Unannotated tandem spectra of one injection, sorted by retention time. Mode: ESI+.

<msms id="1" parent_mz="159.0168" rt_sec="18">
<m_z>58.954 74.931 90.977 99.980 117.990 136.001</m_z>
<ab>11 5 4 12 100 80</ab>
</msms>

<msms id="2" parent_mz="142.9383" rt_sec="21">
<m_z>60.951 68.050 97.076 101.025 101.071 101.977 102.022 105.003 106.004 119.036 119.987 120.032 129.020 133.981 137.998 142.938</m_z>
<ab>28 4 34 17 4 9 13 5 12 5 100 5 22 5 78 4</ab>
</msms>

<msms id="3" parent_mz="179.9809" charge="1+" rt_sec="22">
<m_z>82.014 100.024 118.035 163.061 174.974 179.980</m_z>
<ab>11 100 45 5 5 40</ab>
</msms>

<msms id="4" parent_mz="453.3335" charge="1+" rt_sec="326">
<m_z>69.070 177.088 210.185 227.212 231.135 233.150 243.135 245.151 261.145 297.181 299.197 311.198 315.192 317.208 329.208 367.260 369.277 383.256 385.270 453.333</m_z>
<ab>4 7 27 7 19 5 9 10 9 4 17 4 9 22 6 10 8 8 100 81</ab>
</msms>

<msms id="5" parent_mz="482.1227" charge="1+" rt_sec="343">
<m_z>120.044 126.037 158.064 160.042 178.032 182.063 186.058 196.025 208.042 214.035 215.044 262.153 275.088 315.062 333.072 464.112 482.121</m_z>
<ab>11 21 5 14 16 5 64 5 100 46 4 5 20 13 83 14 23</ab>
</msms>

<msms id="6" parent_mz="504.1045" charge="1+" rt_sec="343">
<m_z>230.024 297.070 504.104</m_z>
<ab>12 100 15</ab>
</msms>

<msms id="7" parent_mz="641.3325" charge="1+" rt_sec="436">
<m_z>99.091 160.075 228.125 239.117 245.968 253.133 255.150 256.157 267.149 269.165 285.159 298.960 325.153 344.306 367.165 414.217 432.227 623.316 641.333</m_z>
<ab>5 12 5 7 5 10 12 8 14 7 12 5 11 5 9 25 100 8 15</ab>
</msms>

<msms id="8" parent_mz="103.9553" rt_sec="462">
<m_z>58.065 60.081 62.929</m_z>
<ab>14 9 100</ab>
</msms>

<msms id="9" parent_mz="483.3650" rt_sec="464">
<m_z>52.933 109.859 115.036 129.140 136.134 165.855 216.050 243.043 362.781 373.356 403.310 483.366</m_z>
<ab>4 5 33 4 4 4 5 5 5 5 5 100</ab>
</msms>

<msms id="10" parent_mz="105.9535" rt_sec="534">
<m_z>64.928 65.026 65.039 66.034</m_z>
<ab>100 22 4 5</ab>
</msms>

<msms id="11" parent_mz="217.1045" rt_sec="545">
<m_z>58.939 80.948 90.977 141.931 217.104</m_z>
<ab>6 100 25 6 74</ab>
</msms>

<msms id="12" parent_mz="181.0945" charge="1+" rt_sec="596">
<m_z>64.910 99.908 116.972 139.988 181.094</m_z>
<ab>5 7 100 21 13</ab>
</msms>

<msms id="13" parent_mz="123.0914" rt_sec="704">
<m_z>72.937 82.065 83.060 123.091</m_z>
<ab>1 2 1 100</ab>
</msms>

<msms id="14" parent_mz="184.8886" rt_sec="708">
<m_z>87.096 184.889</m_z>
<ab>5 100</ab>
</msms>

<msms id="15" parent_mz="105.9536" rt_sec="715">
<m_z>60.987 64.928 78.997 97.008 99.003</m_z>
<ab>6 100 15 83 8</ab>
</msms>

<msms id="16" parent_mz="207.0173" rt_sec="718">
<m_z>115.964 116.972 133.974 165.991 184.001</m_z>
<ab>100 6 36 7 12</ab>
</msms>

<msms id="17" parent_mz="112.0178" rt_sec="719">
<m_z>70.942 71.940 88.004 88.952 89.002 97.010 98.007 106.963</m_z>
<ab>100 6 10 50 91 6 47 10</ab>
</msms>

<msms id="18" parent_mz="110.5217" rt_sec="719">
<m_z>72.937 77.999 87.004 88.004 96.009 97.009</m_z>
<ab>5 17 100 25 5 9</ab>
</msms>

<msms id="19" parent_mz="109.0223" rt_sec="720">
<m_z>67.935 72.937 74.998 77.001 77.999 86.006 87.004 90.948 95.012 96.009</m_z>
<ab>39 9 5 11 11 95 100 6 11 9</ab>
</msms>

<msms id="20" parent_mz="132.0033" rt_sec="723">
<m_z>62.929 72.937 88.004 89.002 90.903 90.948 97.009 98.007 99.003 108.958 113.964 115.964 121.966 122.019</m_z>
<ab>20 100 37 14 26 48 20 7 27 10 56 7 18 52</ab>
</msms>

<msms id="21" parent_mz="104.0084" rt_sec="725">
<m_z>60.987 62.929 78.997 97.007 99.003</m_z>
<ab>8 35 17 100 7</ab>
</msms>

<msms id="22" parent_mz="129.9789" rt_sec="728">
<m_z>70.942 77.999 86.006 87.004 88.953 96.009 97.008 111.968 113.964</m_z>
<ab>6 11 5 100 13 11 6 6 30</ab>
</msms>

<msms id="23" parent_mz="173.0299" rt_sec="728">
<m_z>90.903 99.003 122.019 131.929 131.974 132.003 149.940 150.014</m_z>
<ab>10 13 62 8 5 15 24 100</ab>
</msms>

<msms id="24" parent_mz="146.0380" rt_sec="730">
<m_z>62.929 64.927 78.997 86.096 97.007 104.908 105.953 118.967 121.966 122.019 122.962 122.969 123.023 123.964 124.015</m_z>
<ab>8 7 6 4 22 5 6 14 35 100 6 22 78 48 28</ab>
</msms>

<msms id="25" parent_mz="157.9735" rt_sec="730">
<m_z>75.935 78.997 97.007 106.992 115.964 116.961 125.002 129.979 134.972</m_z>
<ab>5 8 35 40 6 5 100 6 6</ab>
</msms>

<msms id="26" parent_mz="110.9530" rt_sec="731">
<m_z>51.940 67.935 69.934 70.942 72.937 77.999 87.004 88.004 88.952 90.948 96.009 97.009</m_z>
<ab>5 6 14 10 4 8 74 100 6 4 9 63</ab>
</msms>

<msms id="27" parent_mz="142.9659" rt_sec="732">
<m_z>72.937 78.997 79.018 88.023 97.007 102.013 114.966 118.967 120.023 142.967</m_z>
<ab>4 4 23 15 25 8 6 6 100 6</ab>
</msms>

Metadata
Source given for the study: environmental samples
Mass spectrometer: Q Exactive
Preparation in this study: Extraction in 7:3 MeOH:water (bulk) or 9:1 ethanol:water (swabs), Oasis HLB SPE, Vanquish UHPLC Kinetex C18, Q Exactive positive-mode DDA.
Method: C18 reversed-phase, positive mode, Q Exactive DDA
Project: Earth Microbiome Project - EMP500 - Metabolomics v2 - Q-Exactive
